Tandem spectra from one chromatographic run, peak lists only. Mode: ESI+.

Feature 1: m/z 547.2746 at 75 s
mz,intensity
101.0733,41
112.0881,32
121.8358,51
131.0070,40
132.0997,40
167.0770,57
173.1280,100
201.1221,59
203.0488,41
213.0834,43
214.0833,45
226.1479,36
240.0973,37
241.0846,38
242.1416,50
258.2596,56
261.2407,39
301.1959,45
307.9924,41
312.1250,35
328.1015,39
329.1406,45
330.1386,49
338.1201,47
347.1545,34
379.0893,36
386.0918,49
394.1844,38
425.2383,41
428.1265,41
433.7541,47
460.1662,36
473.1716,36
483.2009,37
502.0765,39
538.2653,38

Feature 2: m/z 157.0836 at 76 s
mz,intensity
69.9348,41
116.0514,51
130.0673,100
132.0722,40
134.9400,41

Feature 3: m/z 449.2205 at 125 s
mz,intensity
74.9285,51
132.0996,58
134.1143,27
136.0421,48
138.0794,36
141.0610,34
161.0889,42
171.0724,100
173.0944,43
174.8914,59
189.0902,60
197.0516,44
201.0191,39
201.0558,37
217.0766,50
235.0818,45
241.0565,63
243.1330,36
245.0596,40
257.0561,43
260.9515,42
271.1538,38
296.1912,42
310.2410,54
315.1825,25
317.1063,34
323.2238,32
324.2365,37
331.1384,38
341.2304,42
353.0793,35
360.1516,45
376.8583,42
378.2612,37
378.8145,38
446.2028,26

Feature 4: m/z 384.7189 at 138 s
mz,intensity
66.9442,38
77.9063,37
102.0626,48
107.0485,37
110.0738,39
113.0503,34
114.9017,40
129.1032,60
132.0951,37
145.0260,51
155.0801,39
157.1440,41
164.9117,33
173.1257,39
185.0560,70
201.0754,34
203.1026,42
211.1224,36
229.0674,39
240.0600,37
243.0771,42
274.7221,58
277.0809,44
281.1347,42
295.1958,100
306.0929,58
308.0691,35
308.1529,49
309.1837,39
313.2042,57
327.1193,42
335.1132,43
340.1235,34
351.2875,46
359.2348,60
370.1200,45

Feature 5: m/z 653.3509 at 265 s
mz,intensity
57.9882,28
127.0825,31
166.0857,34
166.9147,34
181.8340,31
201.1172,58
213.1622,31
215.1376,29
229.1519,100
246.0828,36
253.9367,30
285.1065,29
294.1675,40
320.7070,29
359.1716,47
377.9006,31
396.2357,30
422.4284,30
423.1032,35
427.2393,32
437.0608,35
442.2751,56
458.2174,28
471.3380,33
472.2548,65
487.0812,31
521.0402,28
524.3824,28
539.8203,30
543.3389,28
543.9223,33
554.3314,33
571.3333,65
572.3299,47
608.9442,34
622.3646,38

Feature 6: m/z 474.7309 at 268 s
mz,intensity
162.9812,15
174.0847,17
176.9991,15
192.0717,16
216.9737,16
217.1232,15
229.1545,16
237.0766,14
285.9941,15
288.1778,19
310.9591,15
317.0598,15
317.1642,20
317.9210,14
323.2198,13
338.7527,18
339.2251,15
341.1767,15
345.6803,18
346.6542,27
348.1703,16
353.0601,15
354.9349,14
361.6512,13
373.1526,14
404.0539,15
412.0611,21
418.1859,100
418.3428,18
418.6910,32
428.2824,13
435.1589,14
462.0448,16
464.2664,19
465.7074,15
474.7264,47

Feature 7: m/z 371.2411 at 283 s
mz,intensity
115.9893,17
130.8909,12
131.0001,13
140.0822,14
150.9680,14
153.0498,8
156.1731,19
174.9386,8
184.0697,16
190.1033,18
203.0940,17
209.9449,17
219.1766,14
235.1334,15
258.0421,17
259.1159,19
266.0977,9
278.9944,17
281.1112,20
283.1691,16
287.9214,15
315.1999,13
321.1422,20
323.2199,20
324.1181,11
329.1844,15
330.2049,20
330.8305,17
331.0331,9
341.2320,15
343.1931,17
347.0616,13
348.2187,14
349.0394,10
369.2518,15
371.2373,100

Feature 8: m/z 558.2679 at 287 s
mz,intensity
110.0717,15
125.0130,12
173.1231,15
184.0887,13
192.9965,15
208.8399,13
217.2172,13
220.9263,16
221.9859,15
227.1810,19
240.1340,13
243.1981,13
264.0611,17
269.1825,12
283.1660,13
286.0751,18
290.9703,12
309.9817,13
318.2299,13
325.1970,12
327.1367,14
327.7917,14
329.2048,12
362.1889,13
384.0584,12
387.1125,14
403.4309,15
415.2046,17
420.8121,13
424.4962,16
436.9094,15
437.1908,100
438.1931,28
449.9623,12
470.1566,16
492.1654,12

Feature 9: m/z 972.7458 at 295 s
mz,intensity
137.0762,44
156.0737,33
166.0834,45
264.2613,42
371.2266,36
375.3768,29
382.1584,33
419.2507,39
437.1779,30
449.4138,34
486.5027,47
501.2076,45
554.2742,35
574.1487,29
582.9751,36
596.3823,39
597.3152,31
599.9040,34
610.0008,32
611.5443,36
612.6046,33
613.6038,32
616.8183,29
617.9006,32
630.6162,100
630.7818,40
631.6346,58
632.6214,44
634.8945,39
648.6271,33
684.9413,30
709.8205,30
758.7228,36
763.5240,33
803.1662,30
826.4653,31

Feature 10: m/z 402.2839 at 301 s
mz,intensity
107.0876,31
117.0670,29
135.0809,25
135.1202,30
138.9804,33
154.0479,27
158.1103,24
161.0876,30
168.0603,27
172.1274,33
174.0722,100
191.8624,26
192.9383,33
198.9657,24
209.0381,36
213.9435,30
216.8742,24
226.2614,38
230.1300,68
232.1268,34
237.1138,27
254.1114,27
279.1904,27
282.9114,33
283.2596,25
286.1967,84
287.2063,47
296.9307,37
300.7713,33
313.1938,28
319.1990,33
331.2140,29
340.2297,27
342.2630,28
359.2573,26
363.2265,33

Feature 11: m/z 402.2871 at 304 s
mz,intensity
110.0736,15
122.0750,11
128.0124,9
134.1002,13
136.9316,13
137.1342,15
140.9307,14
144.0598,10
156.1107,14
158.1201,16
172.1323,10
176.8957,14
208.9458,12
214.2022,10
214.9480,9
217.1523,12
230.1369,26
237.1625,15
256.8897,11
272.3270,13
279.1833,10
283.2625,13
286.1284,14
286.1980,100
287.2052,11
297.2937,13
299.1863,12
309.0503,14
322.1227,9
327.0137,14
331.2149,14
339.2175,9
341.2536,11
343.2626,10
359.2444,10
360.4453,14

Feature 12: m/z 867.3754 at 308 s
mz,intensity
226.9591,8
249.1833,10
292.9685,8
306.3434,11
327.2120,6
342.3204,11
373.2335,7
384.0192,6
385.1620,6
391.2124,7
411.3349,10
432.9920,6
437.1964,11
440.0521,6
453.1631,100
454.1796,21
455.1807,12
485.7617,9
493.2733,8
508.9135,8
515.1332,7
544.3454,7
550.8707,7
561.0376,8
562.2584,6
575.1260,7
584.3397,7
605.5554,6
625.7318,10
655.9951,8
661.3599,7
678.3104,8
701.1937,7
746.7780,6
838.9424,6
849.3554,9

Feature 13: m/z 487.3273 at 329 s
mz,intensity
59.9088,17
64.0459,21
70.1028,23
120.0793,21
121.0663,15
135.1201,18
145.1121,23
151.0998,18
172.1064,18
178.9837,20
187.1395,16
196.0252,17
205.0800,17
216.1015,17
226.1506,15
230.0073,18
244.1167,22
255.1491,21
261.9706,21
264.1286,22
288.9480,17
300.9263,18
313.2691,44
344.0039,20
368.0524,20
368.9175,23
379.0927,17
379.8676,20
429.9179,16
445.2867,16
451.1861,16
461.2029,17
461.9037,19
466.2483,17
468.3808,17
487.3221,100

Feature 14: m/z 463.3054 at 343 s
mz,intensity
110.1072,12
112.0503,10
123.1168,14
151.1979,11
184.0645,17
184.9723,10
191.1772,12
195.0049,12
199.7719,11
206.0156,11
222.0067,11
251.1150,12
267.1600,13
268.1557,13
271.1833,13
275.1213,12
289.1447,17
291.2555,12
292.2914,10
294.3082,11
305.0258,12
310.2990,12
310.9034,11
313.1132,12
325.2718,14
326.9219,10
363.9550,10
380.6750,12
389.2875,11
390.2692,11
391.1302,13
396.0348,10
405.1347,12
412.6918,10
461.2831,13
463.3010,100

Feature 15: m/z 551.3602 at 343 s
mz,intensity
57.0218,57
102.8901,67
115.9584,64
120.9987,60
125.0041,58
158.0454,65
158.9579,60
161.0979,63
165.9708,62
174.1794,62
184.0682,100
188.1506,58
198.9659,58
234.8836,60
236.2420,57
239.8907,63
245.1375,93
283.0322,78
304.0297,70
308.9077,63
323.1666,60
365.6569,60
371.1005,68
400.2335,57
406.6895,56
406.7175,65
411.2950,66
417.2539,57
456.2792,56
461.1823,62
461.2678,58
491.2394,76
498.9397,57
509.0910,70
511.0789,57
547.5385,57

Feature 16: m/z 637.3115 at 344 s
mz,intensity
104.1081,38
145.0620,36
208.1105,39
214.0979,39
215.0156,47
230.0741,39
247.1939,51
288.9249,43
295.2097,35
303.2187,40
311.1911,41
330.0499,41
343.0903,43
347.0435,41
390.2103,36
393.0741,38
399.0725,34
414.1922,43
430.1620,36
437.1868,36
437.2120,45
440.4990,32
444.2472,40
447.1865,34
449.1697,32
464.7429,33
468.1751,39
469.1137,33
501.1813,33
524.7845,36
557.0175,34
561.4905,55
581.2427,100
582.2300,34
583.2524,36
635.3439,38

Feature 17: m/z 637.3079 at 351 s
mz,intensity
102.0726,17
107.0876,15
135.0787,14
173.0106,17
248.9354,18
258.8927,16
272.8627,16
278.0484,17
283.9094,15
300.1095,16
337.1025,22
359.2348,15
364.2925,15
380.0463,16
424.1192,15
437.1954,22
438.1972,18
444.2930,18
447.2913,16
448.8154,18
456.9079,15
480.3282,15
483.1745,15
489.2046,17
522.1585,17
525.1706,41
531.8151,18
542.2500,15
550.2267,16
558.3134,17
575.1977,17
581.2384,100
582.2529,43
585.7734,17
602.1324,22
634.2734,16

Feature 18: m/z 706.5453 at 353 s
mz,intensity
78.9646,4
94.1165,6
106.1100,5
110.0318,4
114.9910,5
120.0791,5
143.1255,5
148.1076,6
184.0702,100
185.0756,9
217.0526,7
266.1492,6
268.1256,5
291.1970,5
293.1348,4
293.1675,6
326.0612,5
361.1252,5
396.3623,5
400.9211,5
416.2053,4
436.6534,5
437.0857,5
437.1882,49
438.1876,12
462.7543,5
471.1739,4
484.1884,5
488.1616,5
502.2001,5
549.0553,5
561.2251,5
562.5494,5
585.5605,5
589.0695,5
613.1378,4

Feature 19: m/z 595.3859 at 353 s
mz,intensity
142.9328,20
143.0827,22
167.9750,22
184.0667,40
194.9544,26
199.9794,19
256.1092,20
264.1316,22
264.9921,22
272.2858,26
277.1385,25
286.0173,23
292.2297,19
300.0641,22
301.0365,20
302.1141,21
307.1197,25
313.2215,20
323.0978,20
332.3692,19
335.0761,22
337.2799,24
339.2906,35
345.0446,29
389.3022,22
415.9618,29
437.1835,26
442.1692,19
447.0003,21
471.2602,20
479.2730,22
499.1670,24
535.2872,19
541.3694,21
586.6343,28
595.3831,100

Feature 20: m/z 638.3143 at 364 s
mz,intensity
124.0208,27
130.8520,25
184.0695,25
211.0787,37
241.9307,22
298.2342,25
299.2104,28
337.0139,22
346.0948,26
348.0587,23
351.1714,26
357.1376,32
372.7643,24
382.1346,23
393.0815,25
405.1818,30
416.1567,25
426.6783,26
427.1386,29
437.1876,43
437.9886,23
441.1411,37
464.7847,27
487.2789,27
499.0674,32
520.1690,30
525.1776,48
526.1735,23
536.4062,22
541.3048,24
550.1606,25
553.5386,24
560.7872,24
581.2413,100
582.2374,37
584.2668,27

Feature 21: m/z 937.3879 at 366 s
mz,intensity
104.1106,16
164.0038,18
169.0495,21
175.0941,18
177.8285,22
203.0801,17
226.9473,21
239.2351,15
264.2681,20
277.1606,25
294.9432,16
330.3391,21
331.0371,17
342.3208,16
350.8741,16
367.7060,16
400.4087,17
412.7242,21
420.1679,16
423.1166,16
431.8716,15
436.6587,17
437.1884,100
438.1891,44
439.2060,16
455.3027,18
476.2616,15
482.3490,22
484.2598,17
496.3132,15
496.3442,17
524.3564,15
524.3883,16
635.2662,16
692.1755,15
740.4656,23

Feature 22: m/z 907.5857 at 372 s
mz,intensity
129.0995,27
198.0578,23
212.9382,31
233.1643,32
257.1739,32
260.9706,28
283.0167,29
292.2030,26
310.1286,25
313.2623,50
354.2722,27
396.1096,32
413.1724,25
419.1652,37
436.2811,26
437.3069,38
454.2037,28
454.2929,100
455.2951,57
465.2357,27
482.3232,25
494.5684,27
518.3070,33
518.3387,32
523.2225,27
524.2784,36
546.3472,24
550.3713,27
586.8569,28
587.9271,28
588.5300,27
611.8246,36
617.4409,35
679.3519,24
727.3450,31
905.0323,30

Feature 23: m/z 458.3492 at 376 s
mz,intensity
54.9080,11
72.9212,13
102.0686,11
127.1567,12
135.0786,10
148.0788,14
176.9848,10
185.1669,10
193.1124,14
195.2269,14
206.0553,13
214.1763,11
223.0033,13
230.1352,76
230.2573,11
230.9888,10
231.1339,11
232.1237,11
248.1326,14
252.9745,10
284.1841,11
286.1965,71
287.1389,10
287.2013,31
292.9207,10
341.2457,10
342.2615,100
343.2623,34
344.2587,10
346.2198,12
368.1099,12
372.2465,10
387.1631,15
397.1632,11
417.2353,13
420.2611,10

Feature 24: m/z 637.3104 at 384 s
mz,intensity
137.9321,11
165.0904,14
176.1112,9
177.0785,11
177.1129,10
187.0853,9
269.9824,10
286.3542,9
291.2314,9
295.1034,10
295.1820,9
299.1730,9
316.0338,11
337.0175,9
339.2887,10
340.2554,11
357.1491,9
361.2505,9
367.3052,9
379.9997,12
387.9854,11
393.0851,13
419.2222,13
442.4837,10
446.2949,9
449.2367,10
450.1815,11
473.2016,10
525.1768,36
526.1922,13
528.1885,10
538.2327,11
581.2407,100
582.2457,40
583.2479,17
637.3091,30

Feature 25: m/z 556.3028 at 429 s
mz,intensity
87.9638,23
89.0715,19
105.0715,18
149.0529,19
175.1491,20
199.1299,18
218.8910,21
252.0958,18
303.2114,20
313.1410,20
324.2397,22
331.3660,19
339.2262,20
339.3387,18
345.2336,20
360.1814,22
371.3529,18
405.7789,32
413.2652,18
466.7683,22
471.5718,20
477.7987,20
478.3187,24
481.8810,21
490.2745,23
495.3027,19
497.2799,20
498.1131,25
504.3434,18
518.7597,21
536.5496,21
553.2537,100
554.2552,20
554.2906,19
554.3691,30
556.3015,79

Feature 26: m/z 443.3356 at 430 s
mz,intensity
104.9741,14
105.9442,14
157.0864,17
162.0633,13
184.0668,19
196.0307,15
207.0842,20
219.0939,13
219.1675,16
222.0359,15
231.7325,16
241.1950,16
269.1559,14
270.2763,15
273.0956,19
289.0392,15
293.1316,13
305.1884,16
305.2301,12
309.2637,18
311.2915,16
319.1952,14
321.2013,23
326.3056,14
339.2107,13
358.0177,14
362.0595,13
371.1533,15
374.2827,16
383.8395,13
395.3376,16
416.3272,14
417.1027,14
431.7673,13
434.1801,19
443.3330,100

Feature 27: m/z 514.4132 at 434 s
mz,intensity
123.1166,15
127.0513,16
155.0096,20
174.0680,26
230.1377,34
264.1373,16
286.1945,24
287.1354,17
293.0909,21
303.1870,15
310.2195,15
312.1913,15
313.2092,22
341.3049,77
342.2595,100
342.3031,17
343.2677,39
345.0894,16
346.3477,26
363.1624,15
364.3535,18
372.2818,18
373.9136,16
391.2240,16
397.3216,19
398.3211,60
399.3196,24
402.2776,19
444.3353,21
451.2453,17
457.1456,19
473.2883,18
475.3194,16
492.8181,17
500.3419,17
514.4142,26

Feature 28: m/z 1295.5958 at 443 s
mz,intensity
206.1033,21
337.2673,15
384.2246,15
434.3078,15
461.2574,19
475.6783,15
538.4064,16
565.2034,14
581.2458,16
628.5490,18
633.2600,15
636.5375,20
637.2753,17
647.4984,19
648.6680,15
657.3590,15
659.2857,100
659.3897,19
660.2909,51
661.2891,29
661.3389,31
662.3893,15
663.3746,23
729.3503,19
732.5552,14
761.6050,14
762.6152,18
772.6277,26
794.6023,20
795.6230,15
814.6865,18
843.6242,15
954.5180,14
1035.3408,16
1287.5586,15
1295.6029,26

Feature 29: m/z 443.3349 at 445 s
mz,intensity
90.0029,14
109.0619,11
123.1232,14
129.0496,12
136.9270,14
147.1133,13
148.1246,14
168.2200,13
187.1476,14
201.0553,11
224.8513,11
226.2560,27
227.2555,13
227.9396,12
245.9379,14
247.1120,13
256.2844,14
259.1196,15
264.2610,11
267.1594,12
313.1970,11
317.8392,15
319.1916,15
319.2697,19
325.3007,12
364.3186,11
365.1390,11
366.3562,13
374.1480,13
378.4073,11
384.2175,11
387.2487,11
406.3717,11
408.1940,13
441.2831,12
443.3297,100

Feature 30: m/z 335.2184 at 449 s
mz,intensity
69.9579,5
71.8770,4
73.0518,4
78.0747,5
102.1327,6
104.1077,6
110.0631,4
113.1451,5
121.1012,5
123.0833,7
126.9300,4
152.1057,4
153.0568,5
167.8460,5
168.0251,5
172.0409,5
175.1487,4
183.2149,6
191.1849,4
192.9600,5
195.0870,22
197.2325,6
205.0341,5
219.1055,7
221.7601,4
222.0416,6
224.1251,100
224.1577,7
225.1276,14
237.0336,5
245.2301,5
250.1444,5
287.1484,6
307.2101,5
315.2556,4
323.6520,4

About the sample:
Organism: Homo sapiens
MS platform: maXis
Study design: Longitudinal sputum from cystic fibrosis patients was profiled by LC-MS/MS to see how pulmonary exacerbation, treatment and recovery change the sputum metabolome. Samples come from several patients, with one patient followed in depth, including daily samples through treatment of one exacerbation.
Method: LC-MS/MS positive mode, maXis qTOF
Clinical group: cystic fibrosis
Extract: ethyl acetate then methanol
Material: sputum
Study: Longitudinal CF Sputum Through Exacerbation UPLC-MS/MS
